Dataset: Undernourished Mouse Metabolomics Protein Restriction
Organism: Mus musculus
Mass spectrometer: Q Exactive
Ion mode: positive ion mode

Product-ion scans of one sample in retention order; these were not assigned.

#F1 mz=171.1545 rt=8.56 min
Ion m/z | Abund [%]
:-: | :-:
55.056 | 14
72.047 | 94
83.088 | 32
89.074 | 86
100.115 | 8
146.932 | 3
171.154 | 100

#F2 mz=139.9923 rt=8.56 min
Ion m/z | Abund [%]
:-: | :-:
54.955 | 4
55.031 | 10
58.067 | 100
69.072 | 10
70.067 | 16
72.083 | 11
83.063 | 37
112.090 | 4
116.976 | 33
123.095 | 11

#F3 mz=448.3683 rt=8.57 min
Ion m/z | Abund [%]
:-: | :-:
95.088 | 9
122.076 | 7
123.084 | 10
135.084 | 6
150.072 | 16
151.080 | 100
152.087 | 5
164.088 | 7
165.096 | 14
189.097 | 8
191.112 | 24
221.174 | 6
374.291 | 7
412.342 | 24
430.355 | 71
448.367 | 21

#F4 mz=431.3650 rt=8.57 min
Ion m/z | Abund [%]
:-: | :-:
55.056 | 12
57.072 | 10
69.072 | 22
81.072 | 9
83.088 | 14
95.088 | 15
97.104 | 10
105.073 | 8
109.104 | 8
123.084 | 10
123.120 | 11
135.085 | 7
149.101 | 27
151.080 | 100
165.096 | 16
177.097 | 22
189.097 | 8
189.133 | 14
191.112 | 21
203.113 | 9
205.129 | 11
413.353 | 8

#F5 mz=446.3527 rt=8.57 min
Ion m/z | Abund [%]
:-: | :-:
81.000 | 4
95.088 | 11
122.076 | 7
123.084 | 10
141.835 | 5
150.072 | 21
151.080 | 100
165.096 | 18
191.112 | 13
258.714 | 5
258.822 | 5
416.338 | 9
428.338 | 33
446.351 | 21

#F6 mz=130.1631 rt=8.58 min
Ion m/z | Abund [%]
:-: | :-:
57.072 | 10
70.067 | 1
74.026 | 2
74.099 | 12
78.001 | 5
84.083 | 2
86.009 | 1
86.099 | 1
87.007 | 18
88.115 | 38
113.967 | 4
130.163 | 100

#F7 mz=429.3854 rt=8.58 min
Ion m/z | Abund [%]
:-: | :-:
69.072 | 10
75.065 | 5
81.072 | 6
84.978 | 5
109.105 | 5
119.076 | 5
137.099 | 8
165.096 | 100
187.900 | 5
411.374 | 8

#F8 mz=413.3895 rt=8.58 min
Ion m/z | Abund [%]
:-: | :-:
55.056 | 11
57.072 | 8
69.072 | 24
71.087 | 6
81.072 | 15
83.088 | 13
95.088 | 14
97.104 | 8
109.105 | 8
111.120 | 7
149.100 | 60
151.080 | 100
165.096 | 65
175.117 | 7
177.096 | 20
179.112 | 18
189.097 | 9
189.133 | 60
191.112 | 36
203.112 | 9
205.128 | 58
219.145 | 11

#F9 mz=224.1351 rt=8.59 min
Ion m/z | Abund [%]
:-: | :-:
56.944 | 20
58.067 | 10
60.083 | 6
72.939 | 21
79.057 | 15
90.951 | 6
91.057 | 17
93.073 | 52
97.972 | 25
113.967 | 100
119.053 | 6
121.068 | 18
131.978 | 19
137.968 | 7
141.963 | 52
155.980 | 15
156.988 | 7
159.974 | 73
165.060 | 28
177.962 | 6
200.979 | 18
224.135 | 81

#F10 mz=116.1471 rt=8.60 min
Ion m/z | Abund [%]
:-: | :-:
57.072 | 1
70.067 | 4
71.087 | 1
72.083 | 3
74.099 | 43
81.072 | 3
98.099 | 19
100.115 | 2
116.147 | 100

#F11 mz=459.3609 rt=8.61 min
Ion m/z | Abund [%]
:-: | :-:
55.056 | 10
57.072 | 6
69.072 | 17
81.072 | 11
83.088 | 8
95.088 | 13
97.104 | 5
107.088 | 5
109.104 | 10
121.105 | 5
137.100 | 9
149.101 | 12
163.117 | 6
165.096 | 100
175.117 | 6
177.096 | 9
191.112 | 8
203.112 | 6
205.129 | 14
413.354 | 6
441.348 | 19
459.360 | 7

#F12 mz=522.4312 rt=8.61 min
Ion m/z | Abund [%]
:-: | :-:
69.072 | 15
81.072 | 21
95.088 | 10
123.120 | 7
163.117 | 9
165.096 | 100
182.989 | 7
203.112 | 8
205.128 | 11
394.045 | 8
441.349 | 41
459.361 | 67

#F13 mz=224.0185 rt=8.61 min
Ion m/z | Abund [%]
:-: | :-:
56.944 | 26
58.067 | 11
60.083 | 5
72.939 | 20
73.067 | 5
79.057 | 18
90.950 | 6
91.057 | 12
93.073 | 50
96.941 | 6
97.972 | 27
113.967 | 100
114.952 | 6
121.068 | 19
131.978 | 21
141.963 | 46
155.979 | 19
156.987 | 4
159.974 | 46
165.060 | 24
177.962 | 12
200.978 | 15

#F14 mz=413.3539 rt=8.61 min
Ion m/z | Abund [%]
:-: | :-:
57.072 | 3
58.054 | 2
69.072 | 2
81.072 | 2
93.073 | 4
95.088 | 5
97.068 | 3
105.073 | 2
109.105 | 2
121.105 | 5
128.067 | 2
149.101 | 100
151.080 | 14
163.117 | 3
165.096 | 8
174.109 | 11
175.117 | 8
177.096 | 4
189.133 | 81
191.112 | 5
203.149 | 7
205.127 | 3

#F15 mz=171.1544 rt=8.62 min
Ion m/z | Abund [%]
:-: | :-:
53.983 | 3
54.015 | 3
54.987 | 3
55.056 | 20
72.047 | 99
80.920 | 3
83.088 | 29
89.074 | 95
100.115 | 9
171.154 | 100

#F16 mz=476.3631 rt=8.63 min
Ion m/z | Abund [%]
:-: | :-:
69.072 | 7
81.072 | 6
95.089 | 6
121.069 | 7
121.105 | 5
136.093 | 11
137.100 | 12
164.088 | 33
165.096 | 100
166.099 | 6
197.914 | 5
205.128 | 9
338.703 | 5
390.771 | 5
464.419 | 7
476.364 | 69

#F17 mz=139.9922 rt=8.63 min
Ion m/z | Abund [%]
:-: | :-:
51.965 | 4
55.031 | 10
58.067 | 100
59.943 | 3
69.072 | 14
70.067 | 17
72.083 | 5
83.063 | 38
97.079 | 6
116.142 | 5
116.975 | 26
123.095 | 6

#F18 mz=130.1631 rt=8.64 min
Ion m/z | Abund [%]
:-: | :-:
57.072 | 10
74.026 | 1
74.099 | 11
78.001 | 3
84.083 | 1
86.099 | 2
87.007 | 20
88.115 | 42
113.967 | 4
130.163 | 100

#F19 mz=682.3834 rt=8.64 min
Ion m/z | Abund [%]
:-: | :-:
55.056 | 3
57.072 | 29
69.072 | 3
83.052 | 32
91.057 | 6
98.987 | 3
105.073 | 3
141.074 | 4
147.121 | 22
151.020 | 3
159.085 | 4
165.096 | 17
175.020 | 4
227.054 | 5
239.054 | 7
337.033 | 26
393.098 | 13
469.131 | 8
525.194 | 12
581.259 | 43
637.324 | 100
682.384 | 16

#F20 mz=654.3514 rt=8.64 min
Ion m/z | Abund [%]
:-: | :-:
55.056 | 5
57.072 | 50
65.041 | 6
83.052 | 51
91.057 | 9
105.073 | 6
119.089 | 5
141.074 | 8
147.121 | 42
151.020 | 6
159.085 | 4
163.020 | 4
169.081 | 4
175.021 | 7
227.054 | 5
239.054 | 10
337.033 | 45
393.098 | 21
469.131 | 12
525.196 | 18
581.259 | 50
637.324 | 100

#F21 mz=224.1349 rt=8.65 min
Ion m/z | Abund [%]
:-: | :-:
56.944 | 23
58.067 | 11
60.083 | 6
72.939 | 19
73.067 | 4
74.955 | 5
79.056 | 12
91.057 | 14
93.073 | 41
97.972 | 25
113.967 | 100
121.068 | 14
131.978 | 23
137.968 | 5
141.963 | 52
155.979 | 19
156.987 | 7
159.974 | 62
165.060 | 23
177.962 | 9
200.978 | 16
224.134 | 64

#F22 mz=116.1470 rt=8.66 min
Ion m/z | Abund [%]
:-: | :-:
55.056 | 1
57.072 | 2
60.046 | 1
70.067 | 4
71.088 | 1
72.083 | 3
74.099 | 48
81.072 | 3
98.099 | 19
100.115 | 2
116.147 | 100

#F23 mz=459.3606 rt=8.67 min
Ion m/z | Abund [%]
:-: | :-:
55.056 | 8
69.072 | 18
81.072 | 15
83.088 | 8
95.088 | 11
97.104 | 8
107.089 | 10
109.104 | 11
119.089 | 9
121.105 | 7
123.121 | 7
137.100 | 7
149.101 | 20
163.116 | 9
165.096 | 100
177.096 | 11
191.112 | 9
203.113 | 9
205.128 | 13
413.354 | 7
441.350 | 21
459.359 | 10

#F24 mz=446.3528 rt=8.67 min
Ion m/z | Abund [%]
:-: | :-:
59.993 | 2
67.056 | 4
69.072 | 2
79.949 | 3
95.088 | 9
122.076 | 7
123.084 | 10
130.079 | 3
137.064 | 4
138.071 | 3
143.186 | 3
150.072 | 18
151.080 | 100
152.087 | 5
163.115 | 4
165.096 | 23
166.099 | 4
191.112 | 18
205.127 | 5
428.337 | 28
429.864 | 3
446.351 | 39

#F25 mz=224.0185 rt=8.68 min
Ion m/z | Abund [%]
:-: | :-:
56.944 | 17
58.067 | 9
60.083 | 7
72.939 | 20
79.056 | 11
91.057 | 7
93.073 | 42
96.941 | 5
97.972 | 22
102.951 | 4
113.967 | 100
114.951 | 5
119.053 | 5
121.068 | 12
131.978 | 17
137.968 | 5
141.963 | 40
155.979 | 16
159.974 | 49
165.059 | 22
177.962 | 8
200.978 | 17

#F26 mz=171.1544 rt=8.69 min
Ion m/z | Abund [%]
:-: | :-:
55.056 | 19
63.044 | 3
72.047 | 100
83.088 | 32
89.074 | 90
100.115 | 7
156.117 | 3
158.879 | 4
171.154 | 96

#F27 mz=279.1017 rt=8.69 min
Ion m/z | Abund [%]
:-: | :-:
124.090 | 4
149.028 | 30
173.057 | 7
201.052 | 34
219.064 | 39
241.149 | 2
279.101 | 100

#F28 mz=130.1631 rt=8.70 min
Ion m/z | Abund [%]
:-: | :-:
57.072 | 11
70.067 | 1
74.099 | 12
78.001 | 4
84.083 | 1
86.099 | 1
87.007 | 16
88.115 | 42
102.949 | 1
113.967 | 4
130.163 | 100

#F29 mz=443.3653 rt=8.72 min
Ion m/z | Abund [%]
:-: | :-:
55.056 | 11
67.056 | 10
69.072 | 17
81.072 | 28
83.088 | 7
91.057 | 6
93.073 | 9
95.088 | 22
97.104 | 6
107.089 | 8
109.104 | 16
119.089 | 6
123.120 | 8
149.100 | 13
163.117 | 10
165.096 | 100
177.097 | 9
191.112 | 6
203.113 | 6
205.129 | 7
425.355 | 8
443.363 | 30

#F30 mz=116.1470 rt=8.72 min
Ion m/z | Abund [%]
:-: | :-:
56.051 | 1
57.072 | 2
70.067 | 5
71.088 | 1
72.083 | 3
74.099 | 47
81.072 | 3
98.099 | 22
100.115 | 2
116.147 | 100

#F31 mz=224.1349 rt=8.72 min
Ion m/z | Abund [%]
:-: | :-:
56.944 | 22
58.067 | 11
72.939 | 20
73.067 | 6
79.057 | 15
90.950 | 6
91.057 | 12
93.073 | 43
96.941 | 7
97.972 | 28
113.967 | 100
114.951 | 6
121.068 | 14
131.979 | 14
141.963 | 55
155.979 | 18
156.988 | 7
159.974 | 65
165.059 | 24
177.961 | 10
200.978 | 15
224.135 | 62

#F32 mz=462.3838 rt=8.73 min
Ion m/z | Abund [%]
:-: | :-:
67.056 | 3
81.072 | 4
95.088 | 3
109.104 | 5
119.089 | 2
121.068 | 7
136.092 | 12
137.100 | 11
149.101 | 2
164.088 | 30
165.096 | 100
166.100 | 2
205.128 | 8
426.361 | 13
444.373 | 52
462.384 | 10

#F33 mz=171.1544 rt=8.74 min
Ion m/z | Abund [%]
:-: | :-:
55.056 | 23
72.047 | 100
83.088 | 18
89.074 | 83
91.042 | 3
100.115 | 7
171.154 | 90

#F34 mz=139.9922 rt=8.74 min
Ion m/z | Abund [%]
:-: | :-:
55.031 | 11
58.067 | 100
69.072 | 10
70.067 | 21
70.071 | 4
72.083 | 5
74.099 | 5
83.063 | 30
96.084 | 3
97.079 | 5
98.074 | 6
98.087 | 3
116.975 | 13
123.095 | 7

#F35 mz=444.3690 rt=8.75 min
Ion m/z | Abund [%]
:-: | :-:
57.072 | 6
67.056 | 8
68.067 | 5
69.072 | 8
81.072 | 17
95.088 | 12
109.104 | 13
119.089 | 8
121.068 | 7
165.096 | 100
166.099 | 17
181.832 | 7
444.371 | 24

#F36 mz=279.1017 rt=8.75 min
Ion m/z | Abund [%]
:-: | :-:
69.072 | 2
81.072 | 2
124.091 | 3
149.028 | 26
173.057 | 6
201.052 | 29
204.050 | 3
219.063 | 36
252.283 | 2
279.101 | 100

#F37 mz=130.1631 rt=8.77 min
Ion m/z | Abund [%]
:-: | :-:
57.072 | 10
74.026 | 2
74.099 | 12
78.001 | 4
84.083 | 1
86.099 | 2
87.007 | 18
88.115 | 39
96.012 | 2
104.021 | 1
113.967 | 4
130.163 | 100

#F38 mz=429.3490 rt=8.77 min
Ion m/z | Abund [%]
:-: | :-:
55.056 | 8
57.072 | 6
69.072 | 23
81.073 | 16
83.088 | 13
95.089 | 10
97.104 | 9
111.047 | 6
149.101 | 42
150.049 | 7
151.080 | 14
165.060 | 100
165.096 | 37
167.076 | 10
177.097 | 8
191.113 | 10
429.346 | 8

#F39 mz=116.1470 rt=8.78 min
Ion m/z | Abund [%]
:-: | :-:
55.056 | 2
56.051 | 1
57.072 | 1
60.046 | 1
70.067 | 5
71.088 | 1
72.083 | 3
74.099 | 45
81.072 | 3
98.099 | 21
100.115 | 2
116.147 | 100

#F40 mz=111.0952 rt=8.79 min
Ion m/z | Abund [%]
:-: | :-:
53.001 | 1
69.047 | 1
70.067 | 18
75.007 | 1
83.063 | 1
88.007 | 3
93.048 | 3
97.012 | 1
111.095 | 100

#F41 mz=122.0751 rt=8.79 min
Ion m/z | Abund [%]
:-: | :-:
56.051 | 100
57.035 | 40
68.095 | 17
69.059 | 16
72.105 | 20
104.074 | 92
105.073 | 80
122.075 | 36

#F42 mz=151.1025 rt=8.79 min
Ion m/z | Abund [%]
:-: | :-:
52.919 | 5
68.051 | 6
69.047 | 10
82.068 | 7
83.063 | 10
89.062 | 7
93.047 | 10
109.079 | 7
110.075 | 32
111.082 | 100
124.091 | 9
151.102 | 20

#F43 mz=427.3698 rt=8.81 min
Ion m/z | Abund [%]
:-: | :-:
55.056 | 11
57.072 | 7
67.056 | 4
69.072 | 34
81.072 | 8
83.088 | 11
95.088 | 7
97.104 | 6
107.089 | 4
109.104 | 6
111.120 | 3
135.084 | 3
137.100 | 8
149.101 | 9
163.117 | 7
165.096 | 100
175.117 | 4
177.096 | 6
191.112 | 8
203.113 | 5
205.128 | 10
427.369 | 15

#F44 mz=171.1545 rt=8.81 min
Ion m/z | Abund [%]
:-: | :-:
55.056 | 22
56.085 | 3
56.925 | 3
72.047 | 96
83.088 | 31
89.074 | 88
100.115 | 16
102.868 | 4
171.154 | 100

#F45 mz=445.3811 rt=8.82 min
Ion m/z | Abund [%]
:-: | :-:
55.056 | 14
57.072 | 9
67.056 | 4
69.072 | 34
71.088 | 4
81.072 | 10
83.088 | 15
95.088 | 7
97.104 | 8
107.089 | 4
109.104 | 7
111.120 | 4
137.100 | 7
149.101 | 13
163.116 | 7
165.096 | 100
175.117 | 4
177.096 | 7
191.112 | 8
203.113 | 8
205.129 | 14
427.369 | 27

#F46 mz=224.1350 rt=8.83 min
Ion m/z | Abund [%]
:-: | :-:
56.944 | 21
72.939 | 16
73.067 | 5
79.057 | 8
91.057 | 5
93.073 | 32
96.941 | 4
97.972 | 30
113.967 | 100
114.952 | 7
118.946 | 6
121.069 | 9
131.978 | 23
141.963 | 50
155.979 | 21
156.987 | 6
159.974 | 54
165.059 | 17
177.962 | 9
182.991 | 5
200.978 | 14
224.135 | 40

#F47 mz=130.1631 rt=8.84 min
Ion m/z | Abund [%]
:-: | :-:
57.072 | 10
70.067 | 1
74.026 | 1
74.099 | 10
78.001 | 5
84.083 | 1
86.099 | 1
87.007 | 16
88.115 | 39
96.012 | 2
113.967 | 4
130.163 | 100

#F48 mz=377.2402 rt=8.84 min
Ion m/z | Abund [%]
:-: | :-:
57.072 | 100
83.930 | 3
100.079 | 11
112.988 | 3
156.143 | 72
340.286 | 3

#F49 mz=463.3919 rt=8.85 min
Ion m/z | Abund [%]
:-: | :-:
55.056 | 11
57.072 | 7
67.056 | 4
69.072 | 33
71.088 | 4
81.072 | 7
83.088 | 12
95.089 | 4
97.104 | 6
107.089 | 3
109.104 | 5
137.100 | 7
149.101 | 10
163.117 | 7
165.096 | 100
175.117 | 3
177.096 | 8
191.112 | 6
203.113 | 6
205.128 | 12
345.289 | 4
427.369 | 49

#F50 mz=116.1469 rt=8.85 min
Ion m/z | Abund [%]
:-: | :-:
55.056 | 1
56.051 | 1
57.072 | 2
58.067 | 1
60.046 | 2
70.067 | 4
71.088 | 2
72.083 | 3
74.099 | 52
81.072 | 3
98.099 | 24
116.147 | 100

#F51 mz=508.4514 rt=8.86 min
Ion m/z | Abund [%]
:-: | :-:
55.056 | 7
57.072 | 6
67.056 | 3
69.072 | 31
71.088 | 3
81.072 | 5
83.088 | 12
95.088 | 5
97.104 | 7
109.104 | 4
111.120 | 5
137.100 | 5
149.100 | 9
163.117 | 5
165.096 | 97
177.096 | 9
191.113 | 7
203.113 | 8
205.128 | 14
345.289 | 3
371.306 | 3
427.369 | 100

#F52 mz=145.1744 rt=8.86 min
Ion m/z | Abund [%]
:-: | :-:
55.056 | 2
62.931 | 38
72.083 | 3
100.079 | 3
100.115 | 33
103.959 | 5
121.970 | 100
131.966 | 2

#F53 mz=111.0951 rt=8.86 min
Ion m/z | Abund [%]
:-: | :-:
67.079 | 1
69.005 | 1
69.047 | 1
70.067 | 20
83.063 | 2
88.007 | 3
93.048 | 3
111.095 | 100

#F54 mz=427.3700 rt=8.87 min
Ion m/z | Abund [%]
:-: | :-:
55.056 | 11
57.072 | 7
67.056 | 3
69.072 | 32
81.072 | 8
83.088 | 10
95.088 | 6
97.104 | 7
109.105 | 5
111.120 | 3
119.090 | 4
135.085 | 3
137.100 | 8
149.101 | 9
163.117 | 6
165.096 | 100
177.097 | 5
191.112 | 6
203.113 | 5
205.129 | 10
219.145 | 3
427.370 | 11

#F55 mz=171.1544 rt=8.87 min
Ion m/z | Abund [%]
:-: | :-:
55.056 | 19
59.025 | 3
72.047 | 100
83.088 | 33
89.074 | 97
100.115 | 13
155.152 | 4
158.976 | 3
171.154 | 92

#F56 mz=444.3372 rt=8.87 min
Ion m/z | Abund [%]
:-: | :-:
67.056 | 5
69.072 | 8
81.072 | 5
83.088 | 6
95.052 | 6
95.089 | 13
122.076 | 8
123.084 | 9
131.164 | 5
135.084 | 5
149.101 | 5
150.072 | 15
151.080 | 100
152.088 | 5
165.096 | 10
189.097 | 14
191.113 | 17
201.932 | 5
205.127 | 5
398.328 | 15
426.326 | 29
444.335 | 40

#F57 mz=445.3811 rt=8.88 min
Ion m/z | Abund [%]
:-: | :-:
55.056 | 11
57.072 | 6
69.072 | 24
71.088 | 3
81.072 | 8
83.088 | 11
95.088 | 6
97.104 | 6
107.089 | 4
109.104 | 6
137.100 | 6
149.101 | 11
151.080 | 3
163.117 | 8
165.096 | 100
177.096 | 8
189.097 | 3
191.113 | 6
203.113 | 6
205.129 | 11
427.370 | 19
445.383 | 6

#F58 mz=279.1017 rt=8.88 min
Ion m/z | Abund [%]
:-: | :-:
67.093 | 2
73.930 | 2
81.072 | 2
92.052 | 2
105.048 | 2
145.826 | 2
149.028 | 20
173.057 | 3
201.052 | 27
219.064 | 34
251.959 | 2
260.086 | 2
279.101 | 100

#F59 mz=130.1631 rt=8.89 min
Ion m/z | Abund [%]
:-: | :-:
57.072 | 9
74.026 | 1
74.099 | 11
78.001 | 2
86.099 | 1
87.007 | 10
88.115 | 40
96.012 | 1
113.967 | 2
130.163 | 100

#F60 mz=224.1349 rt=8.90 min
Ion m/z | Abund [%]
:-: | :-:
56.944 | 16
72.939 | 19
79.057 | 8
90.950 | 4
91.057 | 8
93.073 | 29
96.941 | 5
97.972 | 26
113.967 | 100
114.952 | 7
118.947 | 5
121.068 | 11
131.978 | 20
137.969 | 4
141.963 | 52
155.979 | 17
159.974 | 62
165.060 | 16
177.962 | 9
182.990 | 5
200.978 | 17
224.135 | 36

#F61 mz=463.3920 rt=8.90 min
Ion m/z | Abund [%]
:-: | :-:
55.056 | 13
57.072 | 6
69.072 | 21
81.072 | 11
83.088 | 13
95.088 | 9
97.104 | 9
109.105 | 5
117.037 | 7
119.090 | 5
137.100 | 7
140.025 | 5
145.033 | 16
149.101 | 11
151.080 | 9
163.117 | 10
165.096 | 100
177.060 | 33
177.096 | 9
191.112 | 7
205.128 | 11
427.371 | 23

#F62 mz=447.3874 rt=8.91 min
Ion m/z | Abund [%]
:-: | :-:
55.056 | 4
67.056 | 4
69.072 | 7
81.072 | 4
83.088 | 4
95.088 | 10
107.052 | 5
122.076 | 8
123.085 | 10
135.085 | 6
150.072 | 18
151.080 | 100
152.083 | 35
165.096 | 13
166.099 | 10
173.101 | 3
189.097 | 4
191.112 | 16
192.116 | 8
401.348 | 6
428.338 | 5
429.343 | 16

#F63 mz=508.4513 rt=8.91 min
Ion m/z | Abund [%]
:-: | :-:
55.056 | 6
57.072 | 7
69.072 | 12
81.072 | 7
83.088 | 8
95.089 | 5
97.104 | 5
109.105 | 4
111.119 | 3
137.100 | 3
149.101 | 5
151.080 | 9
163.117 | 5
165.096 | 100
177.096 | 7
191.112 | 6
203.113 | 4
203.148 | 3
205.128 | 10
345.289 | 5
427.371 | 36
445.382 | 38
